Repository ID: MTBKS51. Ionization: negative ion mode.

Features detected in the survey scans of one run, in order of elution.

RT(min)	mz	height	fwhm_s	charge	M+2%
9.12	127.872	6.1e0	5	-	-
9.12	146.937	2.0e1	3	-	-
9.12	114.942	1.7e1	6	-	-
9.12	174.882	1.6e1	5	-	-
9.12	134.995	1.2e1	7	-	-
9.13	635.006	9.1e0	6	-	-
9.14	262.858	1.4e1	6	-	-
9.15	173.876	2.1e1	5	-	-
9.15	528.091	1.9e1	5	-	-
9.15	101.931	1.1e1	4	-	-
9.17	134.898	1.4e1	3	-	-
9.18	647.023	2.7e1	3	1	-
9.18	145.933	2.2e1	8	-	-
9.18	103.923	1.6e1	3	-	-
9.18	217.860	1.1e1	5	-	-
9.18	125.875	9.6e0	3	-	-
9.19	134.988	1.3e1	3	-	-
9.20	102.950	3.8e1	7	-	-
9.21	511.097	2.9e1	7	-	-
9.21	647.327	1.7e1	6	-	-
9.21	942.291	8.1e0	7	-	-
9.22	144.925	3.6e1	20	-	-
9.23	217.868	1.0e1	5	-	-
9.23	126.935	6.1e0	4	-	-
9.24	532.096	2.2e1	7	-	-
9.24	146.939	1.9e1	2	-	-
9.24	533.115	8.1e0	4	-	-
9.25	118.930	1.8e1	4	-	-
9.25	101.941	1.7e1	6	-	-
9.25	631.022	1.1e1	3	-	-
9.26	100.933	4.7e1	11	-	-
9.26	183.014	1.6e1	7	-	-
9.26	114.935	1.3e1	4	-	-
9.26	510.035	9.8e0	3	-	-
9.26	101.931	8.9e0	6	-	-
9.28	145.935	2.6e1	8	-	-
9.28	134.898	1.7e1	6	-	-
9.28	190.930	9.7e0	5	-	-
9.29	293.175	1.7e1	6	-	-
9.29	118.994	1.1e1	4	-	-
9.29	127.941	6.3e0	12	-	-
9.29	647.030	2.1e1	4	-	-
9.29	135.909	9.0e0	5	-	-
9.30	368.975	2.0e1	5	-	-
9.30	190.926	1.1e1	4	-	-
9.30	580.075	7.1e0	6	-	-
9.31	187.853	1.0e1	3	-	-
9.32	520.066	1.1e1	6	-	-
9.32	235.935	7.1e0	4	-	-
9.33	103.922	2.6e1	10	-	-
9.33	557.012	9.1e0	5	-	-
9.33	438.111	8.3e0	5	-	-
9.33	110.950	8.1e0	6	-	-
9.34	647.334	1.6e1	6	-	-
9.34	628.032	7.1e0	7	-	-
9.35	528.098	1.5e1	5	-	-
9.36	101.937	1.1e1	5	-	-
9.36	680.004	6.1e0	2	-	-
9.37	125.931	3.0e1	16	-	-
9.39	200.860	1.2e1	5	-	-
9.40	100.936	5.1e1	23	-	-
9.40	144.929	3.8e1	5	-	-
9.40	183.018	1.0e1	4	-	-
9.40	135.903	9.1e0	5	-	-
9.41	293.181	1.5e1	4	-	-
9.41	126.933	9.1e0	5	-	-
9.42	134.899	1.6e1	10	-	-
9.43	174.879	2.1e1	6	-	-
9.44	173.878	2.7e1	7	-	-
9.44	168.989	1.0e1	3	-	-
9.45	112.989	1.0e1	15	-	-
9.45	216.856	8.6e0	4	-	-
9.45	225.896	9.1e0	7	-	-
9.45	272.794	9.1e0	4	-	-
9.46	178.977	1.3e1	3	-	-
9.46	118.994	6.6e0	4	-	-
9.47	114.935	1.7e1	4	-	-
9.47	142.937	9.1e0	4	-	-
9.48	187.856	1.2e1	7	-	-
9.49	368.978	4.8e1	5	-	-
9.49	103.926	1.8e1	4	-	-
9.50	183.015	1.1e1	5	-	-
9.50	168.991	1.4e1	3	-	-
9.51	174.875	1.7e1	7	-	-
9.51	352.848	1.1e1	6	-	-
9.52	134.894	1.2e1	6	-	-
9.55	368.984	4.4e1	22	-	-
9.56	206.974	3.1e1	16	-	-
9.56	134.988	1.3e1	7	-	-
9.56	103.924	1.8e1	22	-	-
9.56	101.940	1.5e1	4	-	-
9.56	135.905	1.4e1	6	-	-
9.57	125.931	3.2e1	5	-	-
9.57	134.902	1.4e1	5	-	-
9.57	126.937	9.1e0	4	-	-
9.58	136.893	8.1e0	5	-	-
9.58	127.879	7.5e0	8	-	-
9.58	112.989	6.1e0	4	-	-
9.60	146.941	2.5e1	11	-	-
9.60	173.876	2.2e1	8	-	-
9.60	178.982	1.3e1	4	-	-
9.61	162.988	2.4e1	8	-	-
9.61	114.937	2.3e1	10	-	-
9.62	200.869	1.3e1	5	-	-
9.62	118.998	1.0e1	4	-	-
9.64	125.881	1.1e1	3	-	-
9.65	190.934	1.3e1	5	-	-
9.65	469.787	8.1e0	5	-	-
9.67	134.898	2.1e1	19	-	-
9.67	217.870	1.4e1	3	-	-
9.67	125.931	2.9e1	5	-	-
9.70	178.976	1.0e1	4	-	-
9.71	168.995	8.8e0	5	-	-
9.71	926.332	7.1e0	6	-	-
9.72	206.979	3.3e1	6	-	-
9.72	113.929	8.1e0	7	-	-
9.72	101.946	1.0e1	9	-	-
9.72	112.987	7.4e0	4	-	-
9.73	127.876	9.1e0	4	-	-
9.74	272.794	1.3e1	9	-	-
9.74	198.873	8.1e0	3	-	-
9.75	162.989	1.6e1	5	-	-
9.75	146.935	1.5e1	4	-	-
9.75	118.995	1.2e1	6	-	-
9.75	126.934	8.9e0	4	-	-
9.77	144.925	3.9e1	22	-	-
9.77	102.951	3.9e1	33	-	-
9.77	190.931	1.2e1	3	-	-
9.78	174.882	1.9e1	9	-	-
9.78	187.856	1.4e1	6	-	-
9.78	154.950	6.1e0	6	-	-
9.79	127.942	8.1e0	7	-	-
9.79	187.986	6.1e0	4	-	-
9.80	368.978	3.3e1	12	-	-
9.80	147.891	8.1e0	4	-	-
9.81	175.873	1.0e1	3	-	-
9.82	217.869	1.3e1	4	-	-
9.83	102.953	3.7e1	8	-	-
9.83	118.998	9.1e0	4	-	-
9.83	112.991	9.1e0	3	-	-
9.83	531.286	8.0e1	22	-	-
9.83	253.102	1.2e1	4	-	-
9.84	249.188	5.5e1	5	-	-
9.85	630.210	2.2e1	5	-	-
9.85	134.989	1.8e1	4	-	-
9.85	162.989	1.4e1	6	-	-
9.86	485.279	7.9e1	8	1	-
9.86	168.994	8.7e0	4	-	-
9.87	532.290	2.4e1	6	-	-
9.87	125.875	1.0e1	6	-	-
9.89	113.930	1.0e1	2	-	-
9.89	631.195	6.4e0	6	-	-
9.89	584.194	2.2e1	6	-	-
9.89	134.992	1.7e1	5	-	-
9.91	174.873	2.2e1	8	-	-
9.91	126.938	6.7e0	3	-	-
9.92	584.204	2.2e1	3	-	-
9.92	129.937	8.0e0	5	-	-
9.93	144.928	3.7e1	10	-	-
9.93	218.873	1.0e1	6	-	-
9.94	137.012	3.4e1	31	-	-
9.94	114.936	2.1e1	8	-	-
9.94	187.860	1.2e1	7	-	-
9.94	485.285	5.5e1	2	-	-
9.94	125.932	3.1e1	19	-	-
9.95	487.295	1.0e1	5	-	-
9.96	146.939	2.3e1	12	-	-
9.96	178.981	1.1e1	3	-	-
9.96	187.983	8.1e0	3	-	-
9.96	136.892	7.1e0	4	-	-
9.97	249.195	3.6e1	5	-	-
9.97	134.902	1.9e1	3	-	-
9.97	250.193	1.0e1	4	-	-
9.98	531.292	5.1e1	4	-	-
9.99	102.951	4.5e1	65	-	-
10.00	368.977	1.4e1	4	-	-
10.01	112.988	1.0e1	13	-	-
10.05	532.294	2.6e1	5	-	-
10.05	378.793	9.1e0	4	-	-
10.05	774.276	2.3e1	3	-	-
10.05	145.933	1.8e1	3	-	-
10.05	218.872	1.3e1	5	-	-
10.05	378.785	1.1e1	6	-	-
10.05	125.880	8.4e0	5	-	-
10.06	459.207	1.3e1	4	-	-
10.06	189.872	7.1e0	4	-	-
10.07	171.882	8.4e0	5	-	-
10.08	262.858	1.5e1	6	-	-
10.09	722.380	4.6e1	8	-	-
10.09	584.194	1.6e1	6	-	-
10.11	145.931	2.7e1	21	-	-
10.11	134.989	1.2e1	5	-	-
10.11	368.988	1.1e1	3	-	-
10.12	174.878	2.1e1	5	-	-
10.12	729.292	1.0e1	6	-	-
10.12	165.909	7.1e0	4	-	-
10.13	486.288	1.9e1	4	-	-
10.13	101.945	1.2e1	7	-	-
10.13	127.871	6.1e0	4	-	-
10.15	206.978	2.7e1	31	-	-
